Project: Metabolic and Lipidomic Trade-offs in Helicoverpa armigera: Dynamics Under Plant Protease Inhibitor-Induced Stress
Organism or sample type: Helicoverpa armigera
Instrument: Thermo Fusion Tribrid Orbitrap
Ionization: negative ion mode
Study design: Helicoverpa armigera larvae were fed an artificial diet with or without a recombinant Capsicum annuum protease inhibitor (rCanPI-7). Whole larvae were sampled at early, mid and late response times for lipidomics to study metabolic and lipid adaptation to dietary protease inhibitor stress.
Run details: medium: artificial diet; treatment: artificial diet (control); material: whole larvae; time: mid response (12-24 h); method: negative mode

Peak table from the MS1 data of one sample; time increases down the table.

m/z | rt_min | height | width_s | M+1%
731.836 | 16.27 | 2.6e4 | 100 | -
265.148 | 16.27 | 2.0e4 | 105 | -
436.860 | 16.27 | 1.6e4 | 111 | -
752.746 | 16.27 | 1.5e4 | 86 | -
844.786 | 16.27 | 9.9e3 | 46 | -
391.897 | 16.30 | 2.6e4 | 113 | -
449.856 | 16.30 | 1.2e4 | 100 | -
443.898 | 16.33 | 4.2e4 | 123 | -
900.747 | 16.33 | 2.5e4 | 91 | -
618.768 | 16.33 | 1.9e4 | 97 | -
968.735 | 16.33 | 1.9e4 | 95 | -
571.841 | 16.33 | 1.2e4 | 102 | -
255.922 | 16.33 | 1.0e4 | 106 | -
966.737 | 16.36 | 1.8e4 | 93 | -
616.771 | 16.36 | 1.5e4 | 100 | -
529.869 | 16.36 | 1.4e4 | 112 | -
430.926 | 16.36 | 1.3e4 | 120 | -
478.945 | 16.39 | 1.5e4 | 111 | -
548.783 | 16.39 | 1.2e4 | 98 | -
628.797 | 16.42 | 4.8e4 | 105 | -
696.784 | 16.42 | 4.7e4 | 106 | -
379.269 | 16.42 | 3.7e4 | 125 | 19
830.763 | 16.42 | 3.2e4 | 97 | -
686.756 | 16.42 | 1.9e4 | 89 | -
684.758 | 16.42 | 1.7e4 | 93 | -
698.781 | 16.42 | 1.6e4 | 93 | -
754.743 | 16.42 | 1.6e4 | 89 | -
462.959 | 16.42 | 1.6e4 | 131 | -
822.731 | 16.42 | 1.5e4 | 86 | -
890.718 | 16.42 | 1.4e4 | 59 | -
1034.725 | 16.42 | 1.3e4 | 79 | -
328.169 | 16.42 | 1.2e4 | 86 | -
378.277 | 16.42 | 1.0e4 | 97 | -
325.907 | 16.42 | 9.8e3 | 83 | -
429.151 | 16.45 | 1.8e4 | 131 | -
562.806 | 16.45 | 1.5e4 | 102 | -
888.721 | 16.45 | 1.1e4 | 50 | -
787.312 | 16.45 | 1.1e4 | 23 | -
1170.011 | 16.45 | 1.0e4 | 14 | -
393.894 | 16.45 | 1.0e4 | 92 | -
